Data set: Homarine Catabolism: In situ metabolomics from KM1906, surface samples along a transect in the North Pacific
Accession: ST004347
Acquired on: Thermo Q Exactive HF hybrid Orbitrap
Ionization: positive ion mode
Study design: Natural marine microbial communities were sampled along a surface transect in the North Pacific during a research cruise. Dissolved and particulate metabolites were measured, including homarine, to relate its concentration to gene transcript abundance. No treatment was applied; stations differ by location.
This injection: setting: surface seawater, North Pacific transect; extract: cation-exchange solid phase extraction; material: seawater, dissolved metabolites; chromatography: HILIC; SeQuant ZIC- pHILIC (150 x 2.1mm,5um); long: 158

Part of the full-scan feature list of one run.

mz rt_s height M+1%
250.086 127 1.4e5 -
520.356 127 1.2e5 -
244.064 127 1.1e5 -
114.092 128 2.3e7 7
195.123 128 1.9e6 8
132.102 128 4.9e5 -
536.210 128 4.1e5 25
212.149 128 4.0e5 6
302.196 128 3.9e5 18
435.089 128 1.3e5 -
103.087 128 1.1e5 -
452.116 128 1.1e5 -
240.181 128 9.8e4 -
160.076 128 9.7e4 -
157.076 129 5.8e5 11
291.137 129 2.1e5 14
219.057 129 1.4e5 -
109.102 129 1.3e5 -
143.118 129 1.0e5 -
124.076 130 1.5e5 -
244.155 130 1.2e5 -
223.116 130 1.0e5 -
200.165 132 6.7e5 13
182.154 132 6.3e5 11
135.097 132 3.7e5 15
131.061 132 2.2e5 -
181.076 132 1.9e5 20
146.060 133 1.0e6 12
202.180 133 9.1e5 14
154.050 133 5.2e5 -
307.118 133 4.4e5 -
158.118 133 2.6e5 -
227.175 134 1.2e6 12
224.071 134 7.1e5 18
116.107 134 3.3e5 -
206.081 134 3.2e5 -
171.055 134 2.7e5 -
239.082 134 2.6e5 17
198.055 134 2.6e5 -
223.087 134 2.6e5 18
187.144 134 2.4e5 -
198.149 134 2.4e5 -
95.086 134 2.1e5 -
194.118 134 2.1e5 -
167.045 134 2.0e5 -
171.102 134 1.9e5 -
216.160 134 1.8e5 -
251.082 134 1.7e5 -
138.055 134 1.4e5 -
112.062 134 1.4e5 -
188.128 134 1.4e5 -
234.170 134 1.3e5 -
249.095 134 1.2e5 -
241.060 134 1.0e5 -
241.155 134 1.0e5 -
174.055 135 1.7e7 11
247.167 135 5.2e6 14
151.097 135 3.8e6 7
168.123 135 2.5e6 6
124.087 135 2.4e6 7
88.040 135 2.0e6 3
150.076 135 1.7e6 5
239.139 135 1.4e6 13
200.071 135 1.3e6 11
284.197 135 9.1e5 16
188.071 135 7.9e5 11
214.050 135 7.8e5 12
226.050 135 5.8e5 15
173.071 135 4.4e5 -
166.086 135 4.1e5 9
130.086 135 3.6e5 -
110.060 135 3.3e5 -
197.071 135 3.2e5 16
195.134 135 3.1e5 -
196.155 135 2.9e5 -
89.060 135 2.4e5 -
180.102 135 2.3e5 -
169.086 135 2.1e5 -
186.113 135 2.0e5 -
225.066 135 1.9e5 -
263.111 135 1.9e5 -
232.154 135 1.9e5 -
185.117 135 1.7e5 -
156.102 135 1.6e5 -
227.140 135 1.5e5 -
161.071 135 1.4e5 -
213.066 135 1.4e5 -
157.086 135 1.3e5 -
208.097 135 1.2e5 -
262.165 135 1.2e5 -
215.045 135 1.1e5 -
199.097 135 1.1e5 -
248.164 135 1.1e5 -
202.086 135 1.0e5 -
172.097 135 9.8e4 -
204.123 135 9.6e4 -
181.086 135 9.6e4 -
201.066 136 4.1e5 13
144.102 136 4.0e5 -
206.140 136 1.1e5 -
280.176 136 1.0e5 -
261.121 136 9.8e4 -
98.072 137 1.4e5 -
217.107 137 1.2e5 -
125.071 139 4.2e5 -
119.061 139 2.9e5 7
225.207 139 1.5e5 -
62.061 140 3.1e5 -
72.081 141 7.4e5 -
132.102 142 3.4e5 -
89.108 142 2.7e5 -
140.034 143 2.1e6 7
122.024 143 4.0e5 6
128.954 143 3.4e5 -
131.118 143 3.3e5 8
163.050 143 1.2e5 -
141.114 144 9.4e4 -
147.055 146 9.7e5 9
170.071 146 1.7e5 -
187.050 147 1.0e5 -
89.072 149 2.3e5 -
144.982 151 2.5e5 -
146.980 152 1.2e5 -
359.243 154 1.6e5 -
123.056 155 1.4e5 -
202.975 157 1.3e5 -
128.954 159 2.4e5 -
269.035 159 3.1e5 -
138.055 160 2.6e5 -
314.185 160 1.7e5 -
132.102 161 3.0e5 -
182.165 161 1.8e5 -
97.040 163 3.6e5 6
96.045 165 1.8e6 6
130.159 166 2.3e5 -
100.076 170 2.6e5 -
98.097 171 1.4e5 -
95.061 171 1.2e5 -
112.062 171 1.2e5 -
130.086 178 2.6e5 7
324.077 178 1.2e5 -
175.039 179 2.3e5 7
131.118 182 2.4e5 -
132.102 187 3.1e5 -
128.954 201 2.3e5 -
121.053 204 9.5e4 -
120.056 205 5.5e5 8
81.045 206 1.0e5 -
341.104 210 6.1e5 -
140.034 211 5.3e5 9
122.024 215 3.6e5 9
75.056 217 1.2e5 -
128.954 219 2.3e5 -
297.050 219 1.5e5 -
116.071 224 2.3e6 -
173.071 224 1.3e5 -
125.071 224 1.9e5 -
117.074 226 1.3e5 -
161.005 227 1.0e5 -
98.061 228 1.2e5 -
130.159 230 3.0e5 -
97.040 233 1.8e5 -
110.060 233 1.7e5 -
272.970 233 1.4e5 -
210.197 233 9.7e4 -
124.040 236 8.1e6 7
131.118 240 1.8e5 -
132.102 246 2.9e5 -
128.954 248 2.5e5 -
296.046 249 3.2e6 -
95.025 249 1.5e5 -
128.954 250 2.5e5 -
112.062 258 1.4e5 -
143.054 261 4.6e5 -
139.050 264 1.1e5 -
62.061 268 2.8e5 -
190.050 271 4.0e5 14
99.056 272 1.0e5 -
131.118 276 2.2e5 -
134.118 277 1.2e5 -
116.107 278 2.9e5 -
85.052 280 3.6e5 -
87.092 283 2.6e5 -
163.050 284 2.3e5 -
136.062 284 1.6e5 -
128.954 285 2.7e5 -
132.102 285 2.6e5 -
125.071 286 2.1e5 -
62.061 287 3.1e5 -
96.081 290 4.6e5 -
96.045 291 8.8e6 6
136.062 292 1.5e5 -
75.100 299 2.2e5 -
136.994 302 1.8e5 -
520.356 304 1.2e5 -
107.967 312 2.3e5 -
84.064 315 1.6e5 -
97.085 317 1.5e5 12
96.045 319 2.3e5 -
119.069 319 1.3e5 -
